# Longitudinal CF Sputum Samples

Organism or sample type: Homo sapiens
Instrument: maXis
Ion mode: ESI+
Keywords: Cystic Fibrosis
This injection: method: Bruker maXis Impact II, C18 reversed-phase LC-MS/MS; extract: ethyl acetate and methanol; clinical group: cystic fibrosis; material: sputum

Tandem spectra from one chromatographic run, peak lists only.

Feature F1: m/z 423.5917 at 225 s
129.099 / 1000,
186.123 / 579,
86.092 / 426,
84.076 / 375,
283.140 / 233,
285.194 / 212,
70.060 / 179,
267.180 / 175,
398.277 / 165,
227.101 / 163,
120.078 / 128,
102.052 / 116,
196.106 / 107,
266.115 / 103,
130.102 / 96,
110.067 / 88,
370.281 / 86,
256.166 / 82

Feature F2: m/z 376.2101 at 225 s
86.092 / 1000,
215.140 / 474,
120.078 / 396,
243.134 / 374,
197.128 / 302,
132.100 / 258,
110.069 / 239,
187.145 / 231,
102.051 / 221,
129.098 / 164,
84.076 / 150,
70.059 / 138,
116.068 / 133,
84.039 / 114,
156.076 / 92,
143.116 / 90,
225.122 / 67,
229.154 / 61

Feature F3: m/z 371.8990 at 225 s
86.092 / 1000,
143.116 / 542,
215.138 / 479,
129.098 / 365,
136.073 / 278,
132.100 / 276,
70.060 / 262,
243.135 / 262,
197.128 / 215,
102.051 / 206,
84.075 / 170,
253.164 / 127,
141.099 / 125,
84.039 / 124,
292.167 / 124,
120.079 / 123,
110.070 / 103,
233.128 / 97

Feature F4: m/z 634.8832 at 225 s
129.100 / 1000,
186.123 / 658,
285.193 / 534,
86.092 / 533,
84.076 / 360,
267.182 / 341,
229.118 / 339,
227.103 / 326,
136.072 / 253,
215.139 / 251,
243.134 / 246,
398.281 / 178,
70.060 / 174,
201.123 / 173,
159.090 / 169,
183.146 / 169,
120.076 / 160,
283.139 / 153

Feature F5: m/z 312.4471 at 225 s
120.078 / 1000,
110.067 / 162,
156.075 / 162,
242.198 / 113,
70.060 / 112,
121.081 / 110,
86.093 / 102,
270.194 / 94,
129.099 / 91,
157.106 / 85,
103.050 / 74,
155.079 / 57,
225.171 / 55,
112.084 / 49,
284.124 / 46,
84.076 / 44,
183.148 / 39,
187.070 / 36

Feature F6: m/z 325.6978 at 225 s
136.073 / 1000,
84.076 / 371,
129.100 / 368,
165.052 / 294,
182.080 / 282,
86.092 / 210,
299.208 / 183,
186.120 / 172,
123.042 / 159,
141.101 / 135,
120.078 / 132,
169.098 / 106,
119.046 / 103,
197.164 / 103,
193.097 / 98,
209.162 / 97,
271.214 / 89,
91.050 / 86

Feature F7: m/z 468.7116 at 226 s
159.089 / 1000,
170.059 / 742,
129.099 / 638,
132.078 / 437,
130.062 / 297,
84.076 / 260,
104.049 / 259,
240.134 / 229,
190.067 / 187,
231.060 / 138,
86.093 / 131,
260.197 / 129,
160.092 / 128,
142.062 / 128,
400.116 / 108,
285.087 / 105,
203.065 / 101,
120.078 / 99

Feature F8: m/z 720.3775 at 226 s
373.137 / 1000,
355.127 / 604,
472.205 / 526,
203.066 / 383,
304.114 / 361,
86.093 / 299,
490.217 / 274,
391.148 / 237,
374.140 / 232,
286.105 / 227,
444.210 / 179,
171.074 / 166,
473.211 / 164,
199.144 / 162,
329.112 / 151,
120.078 / 145,
356.130 / 130,
175.070 / 119

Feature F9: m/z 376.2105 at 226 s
86.091 / 1000,
120.077 / 389,
215.138 / 383,
157.131 / 289,
197.127 / 258,
243.132 / 216,
158.135 / 208,
110.069 / 188,
189.124 / 173,
132.099 / 154,
129.099 / 152,
102.050 / 140,
143.117 / 135,
87.094 / 133,
116.067 / 105,
72.076 / 93,
84.076 / 92,
267.129 / 85

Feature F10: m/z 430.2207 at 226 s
129.100 / 1000,
120.078 / 656,
188.069 / 465,
86.091 / 312,
136.073 / 296,
386.241 / 293,
84.077 / 281,
186.121 / 270,
159.090 / 264,
143.116 / 260,
70.060 / 221,
273.156 / 203,
116.068 / 184,
145.059 / 137,
205.095 / 134,
157.131 / 130,
201.120 / 122,
173.127 / 121

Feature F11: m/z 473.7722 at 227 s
173.127 / 1000,
201.122 / 737,
86.093 / 523,
120.077 / 479,
136.073 / 339,
129.099 / 246,
110.066 / 198,
70.060 / 197,
84.077 / 196,
272.163 / 187,
115.083 / 180,
132.099 / 170,
143.079 / 149,
124.081 / 129,
159.089 / 129,
183.110 / 128,
141.100 / 107,
101.063 / 106

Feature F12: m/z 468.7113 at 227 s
159.090 / 1000,
170.058 / 781,
129.099 / 741,
132.078 / 381,
86.091 / 373,
136.073 / 372,
84.076 / 365,
104.049 / 252,
130.062 / 232,
240.133 / 230,
120.078 / 222,
160.093 / 163,
124.085 / 160,
110.068 / 150,
173.127 / 143,
190.068 / 139,
231.063 / 132,
209.101 / 103

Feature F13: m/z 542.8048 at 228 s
86.092 / 1000,
203.102 / 546,
183.147 / 438,
199.178 / 365,
231.096 / 348,
129.098 / 291,
70.060 / 229,
173.127 / 204,
197.126 / 183,
325.190 / 173,
211.144 / 171,
169.096 / 156,
84.077 / 155,
140.069 / 152,
102.051 / 146,
227.174 / 136,
141.099 / 126,
136.073 / 118

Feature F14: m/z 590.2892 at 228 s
136.073 / 1000,
239.112 / 640,
182.080 / 604,
322.152 / 369,
340.163 / 313,
86.092 / 302,
129.099 / 253,
439.231 / 244,
165.051 / 235,
201.120 / 235,
193.097 / 197,
70.060 / 187,
102.052 / 178,
110.068 / 161,
173.128 / 153,
240.113 / 151,
137.077 / 140,
421.218 / 134

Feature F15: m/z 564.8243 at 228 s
136.073 / 1000,
249.160 / 664,
215.138 / 366,
129.099 / 311,
326.146 / 279,
86.091 / 265,
212.103 / 243,
277.154 / 238,
328.195 / 153,
84.076 / 111,
439.233 / 106,
70.060 / 106,
397.186 / 98,
250.161 / 94,
137.076 / 94,
229.094 / 93,
411.234 / 93,
327.147 / 91

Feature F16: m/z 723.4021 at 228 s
86.092 / 1000,
199.179 / 794,
231.098 / 375,
203.101 / 359,
325.188 / 326,
183.148 / 319,
211.146 / 308,
129.098 / 257,
302.135 / 183,
110.067 / 178,
120.079 / 177,
141.098 / 172,
227.175 / 164,
70.060 / 142,
102.048 / 126,
243.141 / 122,
187.141 / 118,
396.225 / 117

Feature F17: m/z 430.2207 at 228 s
86.092 / 1000,
129.099 / 618,
120.076 / 554,
200.139 / 427,
173.127 / 297,
201.123 / 272,
159.089 / 258,
136.073 / 252,
70.060 / 226,
143.114 / 208,
84.076 / 203,
132.101 / 182,
229.156 / 181,
102.050 / 175,
215.137 / 173,
110.067 / 150,
157.132 / 139,
171.112 / 135

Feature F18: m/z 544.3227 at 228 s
86.092 / 1000,
203.101 / 514,
231.096 / 395,
199.179 / 380,
183.147 / 379,
129.099 / 307,
70.060 / 281,
226.155 / 188,
211.144 / 156,
169.096 / 148,
84.076 / 146,
325.188 / 138,
84.040 / 133,
136.073 / 132,
140.068 / 130,
215.137 / 121,
197.128 / 116,
141.100 / 112

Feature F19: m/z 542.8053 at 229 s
86.092 / 1000,
203.102 / 455,
70.060 / 363,
231.097 / 359,
120.078 / 351,
199.179 / 301,
129.099 / 278,
183.147 / 268,
211.143 / 183,
140.068 / 173,
84.040 / 164,
226.153 / 142,
84.077 / 135,
197.128 / 132,
213.088 / 124,
102.050 / 121,
325.186 / 120,
249.124 / 111

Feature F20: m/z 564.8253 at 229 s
136.073 / 1000,
249.160 / 630,
129.100 / 479,
326.148 / 471,
215.139 / 376,
86.092 / 256,
277.156 / 252,
212.102 / 236,
120.078 / 208,
84.076 / 174,
70.061 / 170,
439.231 / 158,
328.194 / 154,
292.201 / 145,
391.235 / 135,
137.076 / 132,
411.237 / 129,
229.093 / 120

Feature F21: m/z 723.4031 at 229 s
120.077 / 1000,
233.165 / 857,
199.179 / 757,
86.092 / 644,
386.173 / 453,
231.097 / 393,
183.147 / 390,
215.138 / 354,
227.176 / 316,
129.099 / 294,
318.184 / 292,
325.191 / 270,
110.068 / 262,
159.088 / 252,
203.104 / 235,
267.108 / 218,
136.073 / 212,
243.136 / 205

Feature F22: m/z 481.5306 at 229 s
120.078 / 1000,
110.068 / 484,
86.092 / 377,
129.099 / 251,
113.067 / 213,
84.077 / 194,
233.164 / 162,
136.074 / 143,
267.109 / 126,
102.051 / 124,
84.040 / 100,
104.049 / 95,
161.073 / 95,
318.181 / 91,
235.110 / 91,
159.088 / 83,
121.082 / 75,
386.172 / 74

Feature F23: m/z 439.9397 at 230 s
86.091 / 1000,
110.068 / 780,
129.099 / 743,
355.282 / 627,
70.060 / 597,
120.077 / 590,
383.278 / 579,
270.194 / 520,
227.112 / 457,
225.170 / 413,
231.123 / 406,
229.154 / 359,
157.105 / 348,
242.197 / 312,
284.125 / 288,
112.085 / 281,
155.080 / 232,
136.074 / 222

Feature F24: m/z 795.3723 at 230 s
169.096 / 1000,
300.138 / 956,
580.282 / 665,
216.097 / 385,
281.148 / 352,
384.190 / 339,
435.208 / 300,
188.102 / 282,
463.204 / 251,
141.100 / 245,
581.285 / 245,
367.164 / 221,
267.117 / 202,
295.110 / 198,
129.100 / 188,
86.092 / 167,
497.217 / 158,
412.194 / 151

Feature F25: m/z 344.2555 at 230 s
86.092 / 1000,
120.079 / 158,
72.074 / 141,
185.164 / 141,
110.067 / 115,
129.100 / 106,
199.179 / 105,
173.129 / 97,
245.184 / 91,
84.077 / 70,
130.066 / 69,
128.104 / 67,
118.086 / 64,
213.158 / 64,
70.058 / 59,
251.147 / 59,
197.129 / 58,
87.095 / 55

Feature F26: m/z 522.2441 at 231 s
120.078 / 1000,
86.091 / 784,
143.115 / 594,
129.099 / 585,
203.085 / 583,
136.073 / 428,
175.090 / 421,
260.108 / 409,
127.083 / 366,
260.141 / 309,
201.122 / 280,
84.077 / 224,
159.089 / 212,
110.067 / 188,
216.097 / 185,
72.074 / 177,
211.145 / 177,
177.101 / 176

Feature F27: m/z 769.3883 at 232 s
628.342 / 1000,
185.163 / 753,
213.160 / 408,
86.092 / 397,
629.344 / 317,
175.117 / 316,
72.076 / 222,
361.185 / 180,
386.168 / 165,
611.316 / 164,
368.160 / 119,
186.168 / 118,
285.120 / 105,
268.167 / 104,
155.080 / 100,
300.193 / 91,
273.119 / 90,
339.205 / 89

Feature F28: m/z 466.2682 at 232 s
157.131 / 1000,
129.100 / 917,
86.092 / 906,
185.128 / 505,
120.078 / 402,
84.076 / 341,
70.060 / 312,
268.130 / 308,
110.067 / 233,
173.128 / 217,
260.198 / 217,
286.142 / 203,
260.146 / 155,
166.086 / 152,
167.080 / 152,
104.048 / 145,
157.097 / 140,
201.121 / 139

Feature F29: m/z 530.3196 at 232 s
86.092 / 1000,
201.123 / 674,
300.157 / 620,
129.099 / 322,
185.127 / 304,
136.072 / 277,
159.090 / 239,
157.133 / 219,
70.060 / 215,
173.125 / 191,
186.087 / 184,
229.116 / 161,
84.077 / 160,
231.170 / 146,
269.127 / 142,
143.116 / 132,
287.135 / 123,
146.116 / 113

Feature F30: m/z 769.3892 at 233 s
628.344 / 1000,
185.164 / 939,
86.092 / 600,
213.159 / 578,
175.117 / 437,
629.347 / 315,
72.076 / 202,
368.156 / 166,
386.167 / 162,
268.164 / 152,
186.165 / 135,
285.120 / 131,
136.075 / 129,
611.312 / 126,
361.183 / 126,
303.128 / 123,
155.079 / 114,
202.082 / 108

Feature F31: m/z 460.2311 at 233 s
130.062 / 1000,
84.077 / 806,
159.090 / 774,
129.100 / 694,
86.091 / 464,
118.083 / 421,
201.124 / 289,
187.105 / 272,
120.079 / 272,
72.076 / 247,
215.139 / 198,
173.126 / 191,
132.078 / 188,
197.164 / 179,
200.139 / 162,
88.035 / 158,
152.070 / 148,
170.057 / 142

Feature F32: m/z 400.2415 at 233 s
120.077 / 1000,
129.099 / 378,
143.116 / 334,
70.060 / 319,
86.092 / 305,
173.127 / 272,
72.076 / 255,
157.097 / 230,
255.147 / 206,
185.094 / 168,
121.080 / 126,
392.745 / 115,
84.077 / 107,
171.111 / 107,
201.122 / 105,
175.116 / 92,
272.169 / 85,
271.121 / 78

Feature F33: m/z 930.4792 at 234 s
403.183 / 1000,
404.187 / 293,
415.219 / 289,
397.208 / 272,
227.105 / 256,
516.267 / 209,
316.148 / 179,
199.106 / 167,
385.169 / 166,
298.139 / 135,
500.309 / 131,
302.136 / 116,
387.228 / 97,
86.093 / 96,
229.116 / 96,
528.302 / 85,
369.213 / 77,
159.091 / 75

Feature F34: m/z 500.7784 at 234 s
159.089 / 1000,
173.127 / 801,
215.139 / 728,
129.100 / 417,
70.060 / 409,
86.092 / 351,
298.156 / 232,
84.076 / 170,
170.059 / 169,
185.091 / 166,
254.113 / 164,
160.093 / 133,
167.081 / 128,
315.182 / 120,
486.255 / 115,
157.095 / 102,
272.122 / 97,
216.141 / 93

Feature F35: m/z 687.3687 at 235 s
372.153 / 1000,
244.092 / 987,
86.092 / 355,
457.242 / 330,
187.070 / 280,
285.119 / 266,
203.139 / 237,
187.143 / 225,
383.196 / 213,
315.131 / 209,
485.235 / 199,
312.158 / 187,
143.116 / 183,
215.137 / 174,
373.154 / 173,
171.112 / 165,
327.129 / 158,
186.087 / 155

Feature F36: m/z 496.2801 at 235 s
159.090 / 1000,
215.138 / 928,
173.127 / 912,
86.093 / 867,
129.099 / 623,
70.060 / 475,
298.156 / 328,
136.074 / 300,
84.076 / 272,
120.078 / 246,
102.050 / 228,
110.068 / 224,
72.075 / 212,
254.114 / 209,
131.080 / 190,
185.092 / 186,
212.099 / 170,
157.096 / 158

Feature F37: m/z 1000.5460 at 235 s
471.257 / 1000,
325.188 / 311,
472.258 / 306,
159.090 / 183,
212.102 / 175,
584.340 / 159,
315.183 / 151,
526.296 / 140,
486.255 / 138,
413.216 / 127,
260.156 / 112,
498.299 / 112,
387.204 / 109,
996.547 / 106,
200.102 / 106,
327.204 / 94,
585.341 / 93,
454.225 / 89

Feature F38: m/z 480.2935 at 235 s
129.100 / 1000,
86.092 / 932,
186.123 / 649,
120.077 / 630,
187.142 / 441,
143.116 / 427,
70.060 / 328,
84.076 / 302,
215.137 / 240,
136.074 / 238,
227.102 / 214,
197.129 / 209,
72.076 / 207,
169.134 / 194,
455.302 / 190,
201.124 / 169,
187.105 / 150,
155.079 / 145

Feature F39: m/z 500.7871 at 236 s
131.078 / 1000,
159.088 / 814,
86.092 / 728,
173.127 / 593,
70.060 / 550,
215.138 / 520,
129.100 / 514,
212.103 / 347,
147.075 / 301,
130.046 / 296,
120.078 / 231,
136.072 / 183,
110.068 / 176,
155.080 / 176,
200.102 / 175,
132.080 / 167,
298.155 / 165,
84.040 / 163

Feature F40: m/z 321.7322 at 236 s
86.092 / 1000,
143.115 / 481,
147.110 / 336,
199.180 / 312,
130.084 / 277,
129.098 / 274,
225.098 / 244,
246.182 / 187,
227.176 / 151,
84.076 / 118,
185.164 / 113,
72.077 / 73,
110.067 / 64,
228.171 / 47,
208.070 / 45,
87.094 / 42,
179.093 / 41,
171.115 / 39

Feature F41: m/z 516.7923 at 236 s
129.099 / 1000,
173.090 / 906,
86.092 / 866,
145.095 / 829,
268.131 / 588,
286.140 / 499,
136.074 / 341,
120.078 / 326,
260.200 / 304,
159.089 / 284,
110.068 / 268,
70.059 / 250,
167.078 / 228,
185.090 / 222,
286.172 / 207,
84.075 / 200,
127.084 / 198,
157.134 / 185

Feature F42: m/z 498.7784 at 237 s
86.092 / 1000,
173.126 / 514,
131.078 / 502,
136.073 / 474,
129.099 / 405,
159.075 / 354,
212.103 / 347,
70.060 / 339,
120.078 / 333,
159.086 / 333,
215.138 / 307,
110.067 / 265,
130.045 / 248,
84.077 / 245,
84.039 / 208,
147.072 / 206,
201.121 / 198,
72.075 / 177

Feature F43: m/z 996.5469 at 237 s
471.258 / 1000,
325.187 / 270,
472.262 / 226,
584.340 / 213,
212.101 / 204,
413.215 / 157,
526.296 / 131,
86.092 / 109,
260.160 / 104,
325.155 / 83,
214.122 / 81,
398.249 / 73,
385.223 / 70,
297.194 / 69,
200.102 / 69,
147.076 / 68,
454.237 / 66,
438.237 / 65

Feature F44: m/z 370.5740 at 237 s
355.283 / 1000,
86.092 / 793,
242.198 / 666,
155.079 / 625,
270.193 / 598,
157.107 / 539,
284.125 / 508,
225.171 / 449,
70.060 / 434,
112.083 / 305,
183.148 / 285,
129.099 / 246,
218.148 / 232,
147.111 / 224,
84.076 / 211,
187.070 / 195,
130.083 / 186,
356.283 / 166

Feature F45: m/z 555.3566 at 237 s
218.149 / 1000,
129.100 / 862,
147.110 / 833,
86.092 / 823,
496.363 / 789,
555.356 / 667,
284.125 / 591,
468.366 / 550,
130.083 / 541,
120.077 / 520,
102.051 / 468,
225.170 / 423,
84.076 / 409,
297.156 / 334,
70.060 / 333,
155.079 / 302,
366.252 / 296,
497.365 / 296

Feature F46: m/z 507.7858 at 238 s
159.090 / 1000,
215.138 / 853,
173.127 / 805,
86.092 / 527,
129.099 / 490,
70.060 / 350,
120.078 / 313,
201.123 / 265,
268.130 / 236,
298.154 / 220,
160.092 / 185,
170.060 / 164,
84.077 / 155,
286.140 / 155,
302.171 / 146,
216.141 / 139,
315.182 / 137,
185.164 / 128

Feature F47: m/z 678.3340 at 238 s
263.139 / 1000,
157.132 / 502,
185.127 / 241,
86.092 / 191,
264.142 / 174,
378.168 / 166,
414.198 / 159,
230.077 / 142,
159.089 / 88,
136.071 / 86,
299.174 / 86,
185.090 / 81,
120.077 / 79,
213.086 / 79,
70.060 / 78,
129.100 / 69,
285.133 / 68,
343.163 / 60

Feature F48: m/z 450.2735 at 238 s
129.099 / 1000,
86.092 / 820,
120.077 / 465,
166.084 / 306,
84.076 / 290,
157.133 / 285,
199.180 / 210,
155.078 / 195,
70.059 / 189,
267.135 / 178,
283.176 / 166,
127.084 / 162,
226.155 / 161,
185.128 / 151,
242.187 / 133,
72.075 / 132,
187.145 / 128,
286.123 / 119

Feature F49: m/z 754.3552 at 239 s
136.073 / 1000,
182.079 / 544,
239.104 / 406,
86.092 / 372,
143.080 / 354,
191.083 / 281,
219.134 / 266,
749.359 / 255,
201.122 / 242,
293.112 / 230,
173.126 / 222,
229.117 / 218,
668.305 / 196,
132.101 / 189,
203.066 / 175,
175.069 / 162,
193.095 / 160,
650.300 / 155

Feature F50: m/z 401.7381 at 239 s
129.099 / 1000,
86.092 / 396,
185.054 / 213,
84.076 / 180,
88.035 / 141,
299.099 / 134,
230.077 / 120,
143.041 / 111,
173.127 / 107,
242.187 / 105,
120.078 / 86,
202.081 / 80,
132.101 / 75,
195.040 / 72,
143.114 / 66,
87.050 / 60,
213.049 / 59,
197.164 / 59

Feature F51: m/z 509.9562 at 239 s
129.099 / 1000,
84.076 / 518,
386.180 / 413,
86.092 / 384,
186.122 / 289,
226.122 / 278,
102.049 / 215,
159.088 / 153,
215.139 / 145,
173.127 / 140,
84.040 / 131,
120.077 / 122,
70.059 / 120,
246.181 / 101,
314.196 / 99,
487.228 / 98,
369.151 / 95,
184.104 / 94

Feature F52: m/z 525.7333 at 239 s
129.100 / 1000,
130.062 / 676,
159.089 / 669,
273.135 / 414,
240.133 / 332,
169.074 / 301,
260.197 / 299,
84.076 / 280,
104.049 / 280,
86.092 / 263,
256.109 / 235,
170.059 / 195,
199.084 / 186,
239.082 / 156,
231.060 / 148,
120.078 / 122,
225.067 / 120,
142.060 / 114

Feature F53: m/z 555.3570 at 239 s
86.092 / 1000,
297.157 / 550,
287.171 / 483,
120.078 / 426,
129.098 / 389,
315.167 / 373,
228.134 / 373,
171.110 / 261,
173.128 / 240,
84.076 / 209,
136.073 / 205,
202.081 / 187,
400.257 / 182,
110.069 / 180,
70.060 / 165,
245.187 / 153,
201.120 / 142,
410.245 / 134

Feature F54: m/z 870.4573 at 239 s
398.170 / 1000,
628.332 / 625,
497.236 / 393,
287.135 / 287,
629.336 / 222,
270.109 / 209,
370.176 / 192,
399.166 / 170,
469.246 / 168,
215.137 / 163,
213.086 / 159,
136.074 / 151,
380.157 / 136,
640.292 / 132,
243.134 / 122,
739.366 / 117,
185.090 / 112,
511.249 / 103

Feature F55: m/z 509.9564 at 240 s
129.099 / 1000,
86.092 / 494,
386.179 / 389,
84.077 / 380,
226.120 / 248,
120.078 / 218,
369.152 / 204,
102.051 / 203,
186.122 / 189,
84.040 / 154,
136.074 / 130,
110.069 / 122,
215.139 / 122,
209.092 / 115,
173.128 / 112,
187.140 / 110,
243.141 / 108,
226.157 / 106

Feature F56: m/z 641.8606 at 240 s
200.138 / 1000,
86.092 / 955,
84.076 / 323,
228.133 / 293,
356.195 / 286,
197.130 / 282,
101.066 / 261,
129.100 / 254,
120.077 / 250,
229.152 / 246,
185.089 / 229,
339.173 / 225,
187.107 / 214,
600.350 / 212,
201.123 / 212,
155.117 / 200,
601.355 / 195,
169.133 / 178

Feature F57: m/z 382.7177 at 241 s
120.078 / 1000,
129.099 / 846,
201.122 / 641,
84.077 / 339,
86.092 / 291,
112.085 / 283,
226.121 / 235,
253.167 / 222,
84.039 / 221,
121.080 / 208,
166.084 / 164,
314.194 / 153,
103.051 / 141,
141.099 / 141,
271.150 / 136,
102.050 / 131,
246.078 / 117,
270.190 / 111

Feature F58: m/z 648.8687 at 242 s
200.139 / 1000,
86.092 / 639,
101.067 / 415,
356.193 / 393,
229.154 / 384,
614.364 / 345,
136.073 / 343,
197.126 / 275,
228.132 / 259,
129.100 / 243,
120.078 / 225,
155.116 / 221,
183.112 / 216,
70.060 / 213,
242.150 / 207,
199.108 / 185,
339.166 / 179,
357.191 / 179

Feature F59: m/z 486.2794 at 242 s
129.099 / 1000,
86.091 / 550,
186.123 / 446,
84.076 / 391,
120.078 / 368,
285.191 / 288,
283.139 / 273,
267.185 / 232,
398.276 / 232,
227.105 / 215,
199.108 / 211,
150.057 / 168,
110.067 / 158,
215.139 / 142,
143.116 / 141,
70.060 / 140,
102.051 / 139,
136.073 / 128

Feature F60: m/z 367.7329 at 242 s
235.120 / 1000,
110.067 / 561,
86.092 / 533,
157.132 / 323,
306.157 / 249,
207.122 / 233,
166.060 / 224,
209.103 / 194,
120.077 / 179,
70.060 / 179,
181.108 / 150,
236.120 / 135,
84.074 / 100,
136.084 / 84,
322.191 / 82,
129.096 / 72,
162.102 / 70,
132.101 / 60

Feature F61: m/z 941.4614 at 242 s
741.346 / 1000,
211.144 / 713,
374.207 / 636,
503.249 / 524,
183.148 / 445,
293.114 / 434,
742.354 / 376,
531.207 / 285,
350.133 / 206,
201.121 / 204,
560.272 / 178,
298.175 / 176,
136.075 / 158,
239.104 / 153,
265.118 / 148,
375.208 / 143,
212.147 / 127,
475.250 / 113

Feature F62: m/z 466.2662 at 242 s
86.092 / 1000,
129.099 / 893,
329.158 / 636,
240.138 / 441,
169.097 / 391,
141.101 / 364,
246.182 / 352,
136.073 / 336,
70.060 / 333,
102.050 / 300,
120.078 / 274,
84.076 / 274,
298.143 / 214,
312.133 / 203,
110.068 / 185,
201.123 / 184,
446.262 / 184,
215.139 / 175

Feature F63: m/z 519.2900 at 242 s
120.077 / 1000,
86.092 / 789,
129.100 / 518,
136.075 / 481,
201.122 / 405,
143.116 / 362,
84.076 / 262,
110.067 / 240,
102.053 / 230,
159.089 / 219,
70.060 / 214,
112.084 / 190,
141.102 / 181,
200.139 / 175,
226.120 / 154,
171.112 / 148,
217.083 / 146,
239.104 / 131

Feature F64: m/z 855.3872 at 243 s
136.073 / 1000,
239.105 / 502,
182.080 / 490,
293.114 / 396,
350.136 / 328,
183.148 / 290,
211.143 / 221,
265.119 / 219,
165.053 / 177,
193.097 / 177,
741.344 / 157,
137.077 / 144,
533.744 / 134,
852.349 / 126,
110.068 / 123,
368.147 / 123,
531.212 / 122,
769.312 / 114

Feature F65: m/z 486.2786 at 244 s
120.077 / 1000,
129.100 / 879,
86.092 / 753,
84.075 / 361,
328.196 / 339,
136.074 / 320,
292.202 / 283,
70.059 / 277,
110.067 / 268,
292.705 / 186,
183.148 / 167,
484.265 / 157,
102.051 / 154,
159.089 / 149,
87.097 / 141,
143.117 / 140,
186.122 / 136,
130.061 / 121

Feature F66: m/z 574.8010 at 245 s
120.078 / 1000,
86.093 / 708,
136.072 / 514,
166.084 / 455,
70.060 / 448,
201.122 / 430,
129.100 / 279,
159.090 / 276,
84.076 / 242,
173.128 / 211,
229.155 / 203,
516.243 / 203,
185.095 / 193,
215.139 / 189,
370.177 / 175,
110.068 / 148,
249.160 / 140,
167.085 / 136

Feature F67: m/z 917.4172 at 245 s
578.281 / 1000,
136.072 / 858,
269.115 / 585,
182.080 / 431,
284.123 / 337,
86.093 / 321,
395.157 / 299,
447.189 / 260,
346.135 / 256,
214.081 / 238,
579.288 / 237,
343.201 / 234,
789.984 / 206,
823.362 / 203,
129.101 / 201,
367.165 / 201,
239.107 / 199,
350.138 / 193

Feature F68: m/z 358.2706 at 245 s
86.092 / 1000,
199.179 / 306,
245.184 / 201,
84.076 / 65,
70.058 / 64,
87.097 / 53,
129.100 / 51,
173.126 / 47,
227.177 / 43,
132.098 / 37,
120.078 / 37,
159.090 / 27,
200.181 / 25,
254.163 / 25,
110.067 / 24,
201.126 / 24,
246.191 / 23

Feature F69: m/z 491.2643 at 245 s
86.092 / 1000,
120.078 / 924,
129.099 / 499,
201.123 / 429,
70.060 / 404,
84.077 / 299,
136.072 / 254,
110.067 / 240,
229.121 / 239,
159.090 / 205,
130.060 / 186,
143.116 / 178,
183.144 / 165,
235.111 / 160,
188.069 / 153,
124.084 / 137,
263.143 / 127,
146.058 / 127

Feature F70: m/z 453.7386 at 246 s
120.077 / 1000,
86.092 / 691,
451.232 / 660,
417.245 / 405,
271.177 / 385,
202.081 / 352,
304.162 / 325,
249.123 / 282,
269.125 / 264,
184.070 / 239,
230.077 / 238,
201.123 / 231,
185.055 / 224,
129.100 / 213,
288.204 / 212,
143.043 / 210,
175.117 / 209,
87.051 / 204

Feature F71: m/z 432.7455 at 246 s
129.099 / 1000,
120.077 / 431,
86.092 / 332,
157.059 / 244,
84.077 / 226,
203.064 / 201,
242.186 / 190,
159.089 / 164,
175.071 / 158,
201.123 / 153,
166.084 / 134,
72.076 / 134,
260.089 / 133,
115.046 / 113,
188.072 / 112,
183.148 / 92,
263.139 / 81,
313.148 / 72

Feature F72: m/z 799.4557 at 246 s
300.155 / 1000,
399.227 / 561,
187.107 / 319,
187.070 / 234,
86.092 / 208,
613.356 / 176,
401.204 / 160,
512.308 / 155,
301.159 / 145,
400.228 / 136,
272.159 / 130,
215.138 / 122,
500.272 / 120,
288.155 / 114,
514.284 / 90,
136.073 / 88,
213.159 / 86,
614.357 / 82

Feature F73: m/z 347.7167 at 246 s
110.067 / 1000,
251.150 / 757,
223.155 / 689,
86.091 / 398,
344.173 / 311,
178.133 / 304,
302.161 / 225,
120.078 / 210,
252.149 / 152,
132.101 / 102,
224.154 / 73,
138.062 / 65,
250.166 / 65,
233.138 / 64,
201.121 / 63,
268.174 / 62,
131.115 / 56,
136.075 / 52

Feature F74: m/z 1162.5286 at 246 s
615.336 / 1000,
616.337 / 411,
383.194 / 229,
496.279 / 201,
1162.522 / 120,
548.203 / 111,
815.361 / 111,
617.338 / 78,
530.193 / 77,
597.325 / 66,
716.376 / 64,
468.282 / 48,
447.155 / 48,
930.393 / 41,
365.178 / 40,
401.152 / 39,
816.360 / 37,
817.359 / 36
